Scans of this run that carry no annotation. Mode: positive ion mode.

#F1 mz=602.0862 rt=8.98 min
81.0314  13% | 115.0730  13% | 117.0887  9% | 157.1028  11% | 169.0958  9% | 175.1352  10% | 183.0630  9% | 203.0088  8% | 203.0808  11% | 214.8867  9% | 228.8143  13% | 244.1617  8% | 247.8315  18% | 274.7068  10% | 281.2934  11% | 317.1748  28% | 321.1992  9% | 322.2007  13% | 337.2078  9% | 389.2458  18% | 409.2783  11% | 411.3585  100% | 412.3694  57% | 447.2934  11% | 496.8529  9% | 505.3243  18% | 599.4195  12% | 599.4872  9%

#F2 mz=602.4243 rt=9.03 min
101.0972  18% | 105.0778  10% | 117.0887  11% | 118.9753  11% | 151.1183  8% | 169.1032  9% | 186.1252  14% | 234.1813  10% | 248.1414  9% | 267.1697  16% | 273.1890  14% | 286.8632  17% | 317.1609  18% | 325.2043  13% | 363.9126  10% | 368.3288  16% | 371.2394  10% | 380.2452  11% | 381.2320  10% | 411.3594  100% | 412.3675  45% | 438.3122  11% | 467.2999  23% | 599.4214  12% | 599.4615  12% | 599.5439  17% | 600.4075  20% | 600.5166  15%

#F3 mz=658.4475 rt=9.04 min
108.0882  5% | 117.0928  6% | 124.9913  5% | 137.1100  6% | 146.9646  4% | 159.1182  5% | 175.1249  5% | 196.1381  5% | 211.1408  5% | 215.1441  4% | 233.1770  5% | 237.1586  5% | 255.2318  5% | 264.1801  8% | 267.2954  5% | 350.2877  4% | 359.2447  5% | 403.2451  14% | 415.2243  4% | 428.2831  4% | 450.9970  4% | 504.2302  6% | 546.3898  5% | 576.9012  4% | 655.4813  9% | 656.4683  6% | 656.5665  4% | 658.4415  100%

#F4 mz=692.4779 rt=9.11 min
81.0308  13% | 108.0845  12% | 133.0881  10% | 137.1131  12% | 159.1151  11% | 166.1242  11% | 173.0818  11% | 175.1382  20% | 190.8921  10% | 211.0816  10% | 233.1753  10% | 276.1619  11% | 306.7974  10% | 331.2149  10% | 342.2304  9% | 452.9486  10% | 456.3231  12% | 475.3234  10% | 487.3294  14% | 512.6853  11% | 609.3876  13% | 668.1083  10% | 679.4432  15% | 685.5013  11% | 688.5815  9% | 689.4723  16% | 689.5334  15% | 692.4683  100%

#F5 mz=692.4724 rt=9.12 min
87.0528  10% | 99.0801  23% | 108.0867  28% | 117.0921  9% | 121.0628  10% | 121.0977  10% | 137.1055  28% | 156.0755  9% | 160.1140  12% | 173.0861  9% | 190.9022  12% | 215.1634  16% | 226.1647  12% | 233.1743  15% | 235.1568  11% | 251.1303  10% | 273.1995  15% | 292.8757  10% | 301.1744  10% | 438.2850  11% | 467.2854  9% | 467.3760  9% | 522.1945  9% | 631.4945  9% | 689.4860  25% | 690.2033  12% | 690.5185  14% | 692.4646  100%

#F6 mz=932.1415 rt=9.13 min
175.1362  8% | 189.1136  5% | 203.0413  6% | 233.0770  6% | 289.2101  5% | 302.2002  5% | 316.1668  5% | 331.1080  6% | 385.2148  5% | 402.2561  5% | 525.3503  6% | 688.9933  5% | 690.4792  6% | 705.5158  5% | 767.5192  6% | 795.5316  8% | 796.7919  5% | 828.5128  5% | 872.4920  5% | 886.5424  5% | 925.7164  6% | 927.3865  5% | 927.6295  5% | 928.6312  5% | 929.1853  5% | 929.3175  8% | 929.9771  9% | 932.1381  100%

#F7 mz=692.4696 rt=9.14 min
99.0819  12% | 108.0862  7% | 137.1088  11% | 157.1280  8% | 186.1275  8% | 190.9059  12% | 195.1263  12% | 204.1572  9% | 207.1392  10% | 237.1519  11% | 241.1609  8% | 244.1618  9% | 273.1938  9% | 283.2428  7% | 381.2495  8% | 405.2210  10% | 418.3552  11% | 506.3434  8% | 512.6825  9% | 673.4516  8% | 679.4473  7% | 683.4327  8% | 684.8299  10% | 689.1497  9% | 689.4932  10% | 690.4680  15% | 690.9674  12% | 692.4684  100%

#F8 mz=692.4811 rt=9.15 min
81.0295  64% | 87.0426  74% | 89.0586  55% | 99.0849  42% | 108.0876  44% | 117.0922  53% | 166.1254  87% | 175.1333  55% | 177.1148  47% | 190.9054  90% | 224.1761  53% | 233.1712  58% | 255.1598  42% | 293.1990  73% | 340.9978  47% | 365.1952  42% | 393.0681  44% | 424.1905  45% | 455.3106  49% | 475.3071  44% | 489.3280  42% | 496.3356  46% | 556.4507  44% | 660.4245  47% | 678.1183  51% | 689.4785  100% | 689.7426  71% | 690.4622  42%

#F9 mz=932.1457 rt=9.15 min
117.0899  8% | 119.0811  6% | 162.9078  4% | 265.1733  4% | 291.1916  4% | 291.2143  5% | 302.9589  5% | 312.1804  5% | 428.1285  4% | 480.3297  5% | 487.2743  6% | 505.3489  5% | 513.7629  4% | 621.4099  4% | 629.4708  4% | 703.4581  6% | 729.9952  4% | 764.5484  5% | 836.0839  4% | 845.0799  5% | 927.6802  7% | 927.8475  5% | 928.6616  7% | 929.6659  9% | 930.0758  5% | 930.5852  4% | 930.6385  15% | 932.1514  100%

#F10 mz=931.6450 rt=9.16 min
108.0841  5% | 175.1353  5% | 184.8866  4% | 221.0172  4% | 236.1103  5% | 244.1707  5% | 254.9930  5% | 282.2804  5% | 287.6898  7% | 350.2405  8% | 416.7487  6% | 432.9988  4% | 447.2874  5% | 478.2462  5% | 622.4098  7% | 640.4444  4% | 679.4464  4% | 693.3000  4% | 737.5166  5% | 750.5176  4% | 774.5181  4% | 823.5583  4% | 869.6533  5% | 903.4571  4% | 927.5716  6% | 929.6187  8% | 929.6724  15% | 931.6422  100%

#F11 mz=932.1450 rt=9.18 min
87.0449  4% | 117.0902  5% | 208.1437  6% | 271.0307  4% | 271.1498  5% | 287.1234  7% | 344.9028  5% | 370.3316  5% | 436.2873  4% | 487.3537  5% | 534.3582  7% | 546.7562  6% | 597.3275  6% | 602.9006  5% | 603.4470  5% | 661.4862  5% | 670.4382  5% | 679.4897  4% | 695.4880  4% | 738.5383  5% | 796.5416  5% | 799.8610  5% | 807.5713  5% | 913.6667  4% | 924.8441  7% | 928.5511  4% | 929.6881  5% | 932.1429  100%

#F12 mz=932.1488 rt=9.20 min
159.1418  4% | 233.1756  8% | 266.1880  4% | 283.2690  7% | 284.1770  4% | 307.1915  4% | 401.0151  4% | 403.2402  5% | 448.2796  5% | 490.2736  4% | 547.4389  5% | 589.0151  4% | 611.4010  5% | 679.4828  6% | 679.6943  5% | 728.5127  4% | 755.5179  5% | 764.5386  9% | 805.5424  6% | 808.0675  4% | 847.3577  7% | 854.0895  5% | 867.0580  4% | 897.1123  4% | 927.7510  4% | 929.6484  7% | 930.6345  5% | 932.1485  100%

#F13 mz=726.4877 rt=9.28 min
108.0845  9% | 117.0908  15% | 133.0821  13% | 151.0825  9% | 166.1262  16% | 175.1382  11% | 177.1132  9% | 183.1402  11% | 190.9010  18% | 194.1182  9% | 195.1527  17% | 215.8187  9% | 233.1923  9% | 258.8102  7% | 293.1725  12% | 355.1900  9% | 371.2346  8% | 507.3489  9% | 540.3487  14% | 557.4172  8% | 578.4023  9% | 685.4462  8% | 719.5087  10% | 720.7436  9% | 723.5389  12% | 724.4888  15% | 724.8447  9% | 726.4870  100%

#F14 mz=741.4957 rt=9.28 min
90.9746  10% | 99.0797  11% | 108.0865  11% | 130.1004  9% | 137.1061  9% | 233.0107  13% | 243.1823  18% | 253.1496  10% | 277.1563  9% | 301.8690  11% | 368.3277  11% | 403.1934  9% | 423.2553  11% | 467.8924  10% | 478.6687  9% | 487.3385  11% | 557.3629  9% | 593.9841  9% | 625.4371  10% | 634.4354  9% | 651.4266  11% | 697.9841  10% | 704.6859  9% | 738.5094  10% | 738.5830  14% | 739.1037  18% | 739.5100  22% | 741.5016  100%

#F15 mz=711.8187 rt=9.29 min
81.0716  16% | 117.0932  18% | 137.1042  12% | 157.1284  14% | 159.1237  15% | 175.1310  21% | 209.1312  12% | 224.1611  15% | 227.1637  12% | 233.1820  15% | 234.1248  13% | 284.1929  12% | 293.8660  12% | 311.8712  13% | 313.1935  12% | 340.2319  13% | 359.3435  13% | 361.2281  13% | 498.8452  12% | 651.9498  12% | 708.4667  20% | 708.6198  15% | 709.3295  16% | 709.4999  19% | 709.7276  21% | 709.8217  16% | 710.1585  17% | 711.8093  100%

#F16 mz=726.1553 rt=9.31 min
87.0430  17% | 101.0949  9% | 151.1046  11% | 184.0610  9% | 190.8981  23% | 214.1553  13% | 217.1185  11% | 251.0951  9% | 267.1534  9% | 342.2247  9% | 380.2603  9% | 398.9022  9% | 411.3864  9% | 424.7780  9% | 525.1346  10% | 561.1606  9% | 603.5414  9% | 604.4224  10% | 621.4153  17% | 670.9645  10% | 686.4319  12% | 687.4620  10% | 722.4627  11% | 723.5129  9% | 724.2318  9% | 724.4123  9% | 724.4938  9% | 726.1533  100%

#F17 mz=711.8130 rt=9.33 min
108.0852  37% | 109.0879  8% | 117.0922  13% | 198.1213  8% | 203.1711  9% | 209.0742  8% | 244.1731  8% | 255.1905  9% | 272.1715  9% | 273.1991  8% | 285.1290  11% | 302.1957  10% | 331.2293  9% | 370.2971  11% | 379.1974  10% | 416.7785  9% | 447.3158  12% | 476.3377  9% | 499.3163  8% | 506.8161  10% | 524.6517  9% | 565.3801  8% | 583.4238  9% | 609.9457  8% | 709.4943  26% | 709.5356  10% | 709.7563  11% | 711.8154  100%

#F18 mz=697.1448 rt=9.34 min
99.0784  19% | 108.0985  15% | 130.1021  12% | 157.1224  13% | 169.1972  12% | 190.8954  21% | 227.1387  12% | 233.1704  20% | 239.1459  15% | 325.8777  12% | 340.2589  12% | 358.8213  17% | 433.2636  17% | 438.2889  15% | 447.2979  15% | 475.3243  23% | 511.2635  13% | 599.9114  13% | 656.4329  12% | 661.9710  18% | 691.8016  16% | 693.4991  38% | 694.1206  13% | 694.9848  24% | 695.2327  48% | 695.4803  43% | 695.5551  16% | 697.1345  100%

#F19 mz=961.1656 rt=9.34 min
181.0875  8% | 219.1527  5% | 233.0299  4% | 295.1529  6% | 297.9303  5% | 313.1279  5% | 437.2581  6% | 441.1416  4% | 523.3914  6% | 529.4838  4% | 643.5220  5% | 649.9181  5% | 661.4338  6% | 677.4436  4% | 689.4795  4% | 735.5028  5% | 785.4423  11% | 792.5259  6% | 795.5476  5% | 880.6049  5% | 912.6485  5% | 930.4717  6% | 954.4637  6% | 958.1868  7% | 958.7974  5% | 959.1761  5% | 959.6544  6% | 961.1677  100%

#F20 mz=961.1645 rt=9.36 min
190.9036  9% | 208.9003  7% | 231.1351  6% | 239.0907  6% | 252.1172  7% | 395.2594  9% | 418.7983  6% | 428.8071  7% | 486.3051  6% | 497.2017  7% | 614.8231  7% | 643.3179  6% | 713.7345  12% | 771.0291  6% | 791.6319  6% | 792.5444  6% | 823.4546  10% | 836.1893  7% | 879.9849  7% | 924.2224  9% | 932.3166  6% | 938.9160  7% | 957.1344  7% | 957.7070  10% | 957.9709  6% | 958.7010  10% | 959.6642  17% | 961.1682  100%

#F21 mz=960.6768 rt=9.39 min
107.0718  6% | 283.9761  4% | 290.8578  5% | 357.1400  4% | 407.8051  5% | 431.2750  5% | 438.3094  6% | 460.9841  5% | 499.1685  5% | 588.0217  4% | 621.4599  5% | 738.8984  4% | 791.7546  5% | 792.5505  12% | 793.0381  11% | 813.4013  6% | 860.9200  5% | 878.5881  4% | 905.5704  4% | 906.5291  9% | 907.5776  5% | 927.3991  6% | 956.5059  7% | 956.9806  5% | 957.3885  7% | 958.1872  5% | 958.6743  10% | 960.6638  100%

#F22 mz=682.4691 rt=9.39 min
101.0924  10% | 115.0734  11% | 133.0847  7% | 157.1040  8% | 215.0115  8% | 234.1743  9% | 235.1621  7% | 247.8332  10% | 287.2011  9% | 322.2198  10% | 367.1198  9% | 391.2969  9% | 399.3355  9% | 434.9362  10% | 443.2853  8% | 447.2932  20% | 496.3375  8% | 506.3510  8% | 512.0219  9% | 531.1132  9% | 610.4418  8% | 649.4072  10% | 652.4531  7% | 655.9241  9% | 668.2198  10% | 679.3400  12% | 679.4772  19% | 680.5113  100%

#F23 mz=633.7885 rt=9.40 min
87.0426  9% | 117.0903  22% | 133.0852  8% | 157.1085  8% | 175.1349  15% | 186.1241  10% | 195.8017  8% | 233.1737  13% | 244.1671  12% | 279.1969  8% | 284.2622  10% | 360.2325  8% | 389.2414  12% | 390.2548  10% | 425.2860  9% | 427.2948  8% | 438.2903  8% | 472.0637  8% | 487.3374  11% | 621.4265  12% | 630.3590  9% | 630.4498  13% | 630.4922  13% | 630.5608  8% | 630.9206  12% | 631.4350  100% | 631.5020  11% | 631.9449  55%

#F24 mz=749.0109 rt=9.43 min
113.0621  15% | 117.0934  28% | 118.0955  21% | 137.1069  26% | 175.1267  22% | 176.1347  14% | 235.1681  15% | 291.2183  17% | 344.7482  15% | 367.2642  16% | 378.3410  16% | 423.2735  14% | 474.1699  14% | 697.1520  25% | 712.2864  14% | 724.9618  16% | 741.4254  14% | 741.6091  14% | 744.8006  15% | 744.8486  14% | 745.4977  88% | 745.5666  26% | 745.8325  66% | 746.1724  32% | 746.5008  32% | 746.8365  21% | 747.5074  29% | 749.0113  100%

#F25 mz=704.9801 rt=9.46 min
87.0432  7% | 99.0783  7% | 157.1262  8% | 175.1369  7% | 195.1218  7% | 203.0507  7% | 248.1620  9% | 282.2813  9% | 283.2641  16% | 307.0630  7% | 337.2039  7% | 339.8938  8% | 403.9203  9% | 446.2959  7% | 475.8102  7% | 531.3495  8% | 546.3728  9% | 562.3780  8% | 605.3824  7% | 619.3968  9% | 631.4498  9% | 685.2194  7% | 686.4448  9% | 701.5192  14% | 702.4825  9% | 702.9862  8% | 703.4695  13% | 704.9895  100%

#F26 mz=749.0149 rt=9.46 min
100.0819  8% | 173.0860  8% | 175.1312  14% | 195.1521  9% | 217.0909  8% | 283.2654  13% | 343.9191  10% | 369.0218  10% | 371.2714  8% | 395.3546  7% | 442.8025  8% | 474.2455  8% | 489.3576  9% | 548.3382  9% | 695.9951  7% | 697.8082  20% | 745.4987  60% | 745.6271  8% | 745.8326  100% | 746.1028  8% | 746.1708  28% | 746.5326  12% | 746.8340  14% | 746.8942  13% | 747.0554  9% | 747.1686  9% | 747.5033  14% | 749.0156  38%

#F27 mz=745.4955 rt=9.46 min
81.0311  8% | 117.0928  14% | 123.0412  10% | 133.0848  8% | 140.0742  11% | 175.1320  14% | 227.2024  8% | 242.1567  10% | 261.1423  9% | 277.8364  14% | 283.2639  17% | 291.2235  8% | 362.0954  8% | 426.3711  8% | 445.2857  10% | 487.3115  10% | 488.3236  10% | 543.3735  8% | 609.3793  8% | 643.4677  10% | 659.5862  10% | 691.7906  9% | 699.1981  11% | 731.9248  9% | 741.4897  15% | 742.3434  8% | 743.5463  13% | 745.4994  100%

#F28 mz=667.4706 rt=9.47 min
115.0734  35% | 117.0894  70% | 137.1082  76% | 157.1228  54% | 184.0181  39% | 196.1456  43% | 211.2531  48% | 215.1477  100% | 233.1732  41% | 244.1705  38% | 253.8489  74% | 273.1769  37% | 345.1994  40% | 389.2667  55% | 448.2913  40% | 453.7272  38% | 476.8282  44% | 563.3815  54% | 599.5339  40% | 607.3948  43% | 609.4048  38% | 615.0891  43% | 664.1823  55% | 664.4689  68% | 664.9322  37% | 664.9789  45% | 665.4338  71% | 665.4918  51%

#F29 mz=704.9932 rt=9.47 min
83.0861  9% | 177.1180  7% | 203.0522  19% | 205.1598  7% | 208.0951  7% | 283.2678  26% | 293.2003  10% | 302.2121  9% | 305.1361  8% | 308.1596  8% | 322.2249  7% | 330.7193  7% | 367.2184  8% | 373.9201  9% | 377.2675  7% | 397.3785  7% | 408.2569  9% | 409.2784  12% | 419.7793  8% | 425.2803  10% | 532.0123  8% | 554.8664  9% | 576.4254  8% | 622.4229  13% | 672.4216  7% | 695.0045  8% | 701.8083  9% | 704.9848  100%

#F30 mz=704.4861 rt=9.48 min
115.0741  35% | 117.0911  22% | 157.1235  15% | 175.1259  14% | 203.0570  17% | 213.1023  14% | 215.1356  14% | 248.1499  17% | 283.2651  34% | 321.1987  14% | 349.1416  16% | 351.2422  33% | 446.2927  16% | 475.3277  19% | 518.3475  16% | 540.8073  14% | 542.8279  15% | 574.6862  17% | 648.4346  19% | 648.4906  14% | 648.7696  26% | 679.4614  14% | 700.4519  17% | 701.8104  17% | 702.0042  17% | 702.5032  17% | 702.7820  15% | 704.4900  100%

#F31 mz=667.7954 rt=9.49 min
125.0862  8% | 157.1278  8% | 172.1204  9% | 182.0858  7% | 254.1770  9% | 282.3034  7% | 283.2385  6% | 285.8085  6% | 318.2209  8% | 333.2086  7% | 351.2392  9% | 359.0209  7% | 369.2538  7% | 382.9203  7% | 385.2821  7% | 412.1693  7% | 446.2896  6% | 498.8159  6% | 506.3482  6% | 515.2827  8% | 534.8868  7% | 554.8769  12% | 574.6658  8% | 608.4462  7% | 664.4760  7% | 665.4462  15% | 666.2654  7% | 667.7899  100%

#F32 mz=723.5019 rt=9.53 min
137.1124  56% | 143.1067  51% | 157.0934  56% | 157.1300  60% | 197.0757  40% | 233.1771  36% | 247.1573  36% | 267.0408  59% | 277.1768  40% | 283.2641  100% | 287.1456  41% | 295.1144  37% | 335.2191  40% | 351.1808  37% | 413.0388  37% | 475.2806  52% | 505.8401  40% | 562.3921  37% | 583.9102  39% | 664.4746  56% | 667.1105  84% | 667.4506  49% | 667.7979  41% | 668.1162  68% | 685.4329  48% | 720.8078  48% | 721.1412  64% | 721.5107  59%

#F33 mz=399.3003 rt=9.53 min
97.0701  5% | 115.9655  3% | 123.0415  6% | 130.0946  3% | 131.0805  4% | 175.1344  3% | 181.0948  4% | 191.0126  3% | 202.9498  3% | 231.0318  4% | 232.1618  4% | 244.0473  3% | 246.9205  3% | 255.1278  7% | 271.9547  5% | 322.2549  3% | 323.1554  5% | 332.1099  4% | 334.8389  5% | 354.9875  4% | 357.9204  3% | 357.9913  3% | 368.0061  3% | 373.9592  3% | 379.2340  4% | 397.1801  3% | 397.3058  15% | 399.3061  100%

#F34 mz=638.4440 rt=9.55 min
99.0581  8% | 113.1342  9% | 177.1072  10% | 187.1239  11% | 231.0690  9% | 247.8304  12% | 279.1016  10% | 283.2532  13% | 290.1522  8% | 303.1389  9% | 308.1693  8% | 377.1956  8% | 391.9148  10% | 393.2209  9% | 404.7902  9% | 425.8416  9% | 525.3397  9% | 554.3765  13% | 574.3824  16% | 609.3359  8% | 617.4469  9% | 619.6585  9% | 635.4473  24% | 635.5645  8% | 636.2234  9% | 636.4665  15% | 636.7736  8% | 638.4509  100%

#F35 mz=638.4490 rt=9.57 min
117.0943  6% | 133.0896  6% | 157.1219  5% | 165.1021  7% | 173.1188  4% | 231.1330  6% | 244.1711  7% | 247.8654  7% | 264.2604  5% | 267.1180  5% | 283.2694  5% | 310.3051  7% | 311.2205  5% | 335.1778  5% | 355.2978  7% | 379.1938  4% | 391.2903  5% | 415.9398  7% | 429.0084  10% | 439.1797  5% | 508.9298  5% | 569.3494  6% | 586.5607  5% | 634.9269  5% | 635.1724  6% | 635.3300  5% | 635.4276  15% | 638.4461  100%

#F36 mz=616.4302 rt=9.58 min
137.0497  24% | 204.9688  27% | 212.9158  22% | 245.9368  60% | 265.9469  26% | 267.9378  24% | 269.9401  26% | 274.9295  23% | 287.9480  22% | 289.9429  36% | 291.9397  27% | 309.9486  36% | 311.9496  37% | 331.9514  43% | 349.9651  25% | 351.9650  39% | 373.9594  33% | 393.9666  80% | 411.9763  35% | 413.9763  40% | 415.9773  39% | 455.9904  43% | 475.9856  39% | 477.9930  53% | 540.0013  81% | 558.0182  29% | 614.0874  25% | 616.4388  100%

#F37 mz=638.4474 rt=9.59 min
90.0649  5% | 100.1109  4% | 117.0946  12% | 124.0861  5% | 175.1354  4% | 186.1234  5% | 197.0729  4% | 218.0894  9% | 230.1105  4% | 289.1411  4% | 329.7368  7% | 359.2442  5% | 415.2298  6% | 431.3041  4% | 438.2466  5% | 457.7679  4% | 471.2179  6% | 500.1020  4% | 553.0200  4% | 554.3561  4% | 573.0456  5% | 578.9713  4% | 619.5329  4% | 620.6172  5% | 636.3548  4% | 636.4232  6% | 636.4794  7% | 638.4496  100%

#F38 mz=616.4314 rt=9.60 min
164.9615  12% | 191.9572  11% | 206.9673  12% | 225.9276  15% | 227.9904  15% | 245.9356  51% | 246.9219  20% | 247.9301  21% | 248.9109  15% | 252.9325  16% | 265.9427  15% | 267.9397  13% | 274.9359  11% | 287.9482  26% | 288.9276  14% | 289.9429  17% | 292.9186  13% | 309.9523  13% | 329.9568  12% | 331.9488  16% | 393.9715  28% | 411.9863  12% | 455.9885  20% | 475.9902  17% | 478.0023  19% | 540.0126  35% | 558.0152  45% | 616.4362  100%

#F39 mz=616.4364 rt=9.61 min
212.9151  28% | 227.9229  26% | 243.9440  48% | 245.9353  34% | 246.9217  28% | 247.9314  35% | 248.9120  20% | 251.1200  18% | 254.9251  23% | 266.9243  18% | 287.9461  25% | 289.9438  52% | 291.9448  22% | 311.9442  41% | 329.9685  16% | 331.9534  43% | 349.9650  26% | 351.9611  20% | 352.9390  20% | 393.9683  19% | 413.9760  45% | 455.9872  30% | 475.9971  46% | 477.9821  61% | 540.0105  100% | 558.0143  57% | 614.4445  17% | 616.4355  96%

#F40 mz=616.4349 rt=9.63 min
185.9452  16% | 208.9228  8% | 212.9181  15% | 225.9282  20% | 227.9252  15% | 229.9164  8% | 243.9412  20% | 244.9192  13% | 245.9383  44% | 246.9190  8% | 247.9332  34% | 269.9365  8% | 274.9319  12% | 285.9526  20% | 287.9461  14% | 289.9422  10% | 290.9240  12% | 329.9621  11% | 331.9508  10% | 349.9650  16% | 393.9672  28% | 413.9685  15% | 455.9722  8% | 475.9886  18% | 477.9826  10% | 540.0105  20% | 558.0226  17% | 616.4354  100%

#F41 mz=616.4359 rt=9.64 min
232.9205  12% | 243.9384  15% | 245.9326  45% | 247.9332  22% | 267.9336  12% | 274.9286  19% | 285.9490  17% | 287.9454  31% | 289.9389  26% | 308.9387  18% | 309.9484  12% | 310.3116  13% | 329.9605  21% | 331.9508  36% | 349.9675  17% | 351.9592  12% | 352.9461  22% | 371.9706  16% | 393.9732  17% | 395.9633  20% | 413.9734  30% | 415.9785  18% | 455.9865  21% | 475.9978  19% | 477.9912  22% | 540.0071  43% | 558.0107  17% | 616.4345  100%

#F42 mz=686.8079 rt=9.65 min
79.0671  9% | 108.0869  10% | 117.0888  30% | 166.1227  9% | 203.0477  8% | 212.0093  11% | 215.1382  10% | 236.1676  11% | 253.8498  10% | 291.1651  8% | 291.2177  9% | 318.2291  11% | 351.2389  9% | 397.1528  9% | 403.2364  11% | 409.7734  11% | 438.7947  12% | 563.3839  12% | 611.3965  9% | 622.4092  10% | 660.4211  16% | 660.9407  9% | 683.4805  21% | 683.5824  10% | 683.9665  19% | 684.4579  13% | 685.1481  19% | 686.8062  100%

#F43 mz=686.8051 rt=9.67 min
101.0886  11% | 117.0906  22% | 191.1323  12% | 223.0538  8% | 331.2386  10% | 332.2145  9% | 363.9138  18% | 398.2859  12% | 403.2434  11% | 415.2651  10% | 418.7924  9% | 420.2714  14% | 449.3120  15% | 461.0218  9% | 516.0637  11% | 545.3711  10% | 654.4597  10% | 657.9146  8% | 668.1274  10% | 668.4340  13% | 682.7909  10% | 682.9705  14% | 683.1310  13% | 683.4653  20% | 684.4485  17% | 686.8052  100%

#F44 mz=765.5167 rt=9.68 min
83.0356  49% | 158.9643  52% | 166.1350  35% | 223.0971  64% | 293.2038  41% | 295.0520  39% | 313.2219  38% | 360.2591  38% | 363.2468  52% | 367.1965  38% | 413.1934  43% | 425.3036  36% | 438.2896  77% | 439.0653  38% | 442.1712  52% | 455.2982  35% | 485.2885  46% | 508.3204  41% | 599.3017  36% | 641.4291  41% | 670.9446  42% | 677.4347  45% | 745.5151  48% | 760.8427  58% | 762.5512  46% | 763.6122  43% | 763.8719  52% | 765.5208  100%

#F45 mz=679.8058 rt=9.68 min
81.0336  46% | 99.0832  44% | 117.0903  56% | 174.0791  44% | 210.1171  49% | 215.1192  46% | 215.1477  80% | 218.9199  46% | 229.1052  52% | 233.1794  56% | 248.1623  100% | 261.0475  46% | 273.1847  48% | 282.1874  48% | 286.8564  56% | 409.2590  82% | 439.2797  44% | 467.8079  61% | 505.3280  62% | 554.3677  71% | 554.8743  44% | 571.8861  69% | 582.5140  62% | 662.1559  48% | 675.6345  54% | 677.1129  74% | 677.4645  93% | 677.5313  67%

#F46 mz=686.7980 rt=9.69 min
99.0792  9% | 108.0851  22% | 117.0892  14% | 175.1343  13% | 177.1194  16% | 195.1477  8% | 228.1430  9% | 247.8145  12% | 267.1791  8% | 292.2346  9% | 293.1880  9% | 377.2897  8% | 387.2289  14% | 389.2762  8% | 429.2873  9% | 433.2606  11% | 492.6729  13% | 563.3751  8% | 571.5270  8% | 663.1190  8% | 675.5707  8% | 679.4694  14% | 682.9695  11% | 683.1460  11% | 683.4515  11% | 683.4913  24% | 684.4709  12% | 686.8006  100%

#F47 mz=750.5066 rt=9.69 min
101.0967  11% | 123.0358  9% | 157.1194  13% | 187.0958  8% | 266.1786  13% | 269.1705  8% | 333.1178  8% | 333.1628  8% | 411.7191  8% | 417.9973  9% | 420.9543  11% | 461.2156  10% | 516.3370  9% | 519.8253  8% | 531.3640  10% | 586.4014  8% | 682.8207  8% | 701.5856  9% | 730.8291  10% | 746.5242  8% | 746.7494  11% | 746.9344  9% | 747.5377  13% | 747.7349  9% | 747.7896  12% | 748.5302  12% | 748.9011  10% | 750.5101  100%

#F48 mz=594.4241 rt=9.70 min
130.0020  6% | 186.0086  5% | 190.9679  5% | 206.1501  7% | 239.2393  5% | 283.2881  8% | 289.0708  6% | 309.3278  5% | 310.3096  9% | 311.3075  6% | 326.7817  5% | 352.8188  6% | 361.2845  5% | 366.9886  5% | 387.2032  5% | 417.2098  5% | 423.0403  5% | 424.1858  6% | 439.2238  5% | 445.2793  5% | 590.5999  5% | 591.3077  7% | 591.3955  11% | 591.5712  6% | 591.6204  18% | 592.4250  9% | 592.5958  17% | 594.4186  100%

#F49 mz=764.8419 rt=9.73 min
87.0833  24% | 166.1262  17% | 196.1440  15% | 216.9434  14% | 273.1696  13% | 296.9709  12% | 298.2777  11% | 325.2248  31% | 337.0681  12% | 387.2365  12% | 435.9503  15% | 445.2573  12% | 478.9937  12% | 493.3313  12% | 546.3599  15% | 662.9307  12% | 683.4833  12% | 723.5042  15% | 729.7479  14% | 737.4993  16% | 739.0028  17% | 760.7733  12% | 760.9884  15% | 762.4526  16% | 763.2059  15% | 763.2646  12% | 764.8516  100%

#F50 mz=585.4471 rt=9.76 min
82.9417  3% | 96.9235  3% | 133.9709  3% | 162.9987  3% | 174.9992  3% | 191.9085  3% | 196.1083  3% | 213.1138  3% | 221.1218  3% | 224.0231  4% | 224.0967  3% | 235.0192  6% | 246.0025  3% | 251.1156  3% | 281.3255  3% | 303.1252  3% | 359.7473  3% | 367.9020  3% | 386.2199  3% | 415.3099  3% | 417.0031  3% | 453.3551  3% | 523.3726  3% | 531.3998  3% | 569.4705  4% | 583.2186  7% | 583.2812  5% | 585.4481  100%

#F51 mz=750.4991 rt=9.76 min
108.0906  48% | 117.0906  69% | 264.1739  57% | 273.1970  45% | 279.2020  46% | 299.2544  45% | 305.2054  48% | 398.2649  45% | 491.2666  46% | 533.3535  48% | 553.3644  54% | 576.7099  46% | 585.4521  67% | 669.9927  43% | 701.4861  42% | 701.8226  76% | 706.9741  42% | 710.4672  61% | 728.5054  42% | 735.8157  58% | 738.5483  48% | 746.5114  45% | 746.7538  69% | 747.4676  55% | 747.5148  51% | 747.8620  45% | 748.5394  70% | 748.8572  100%
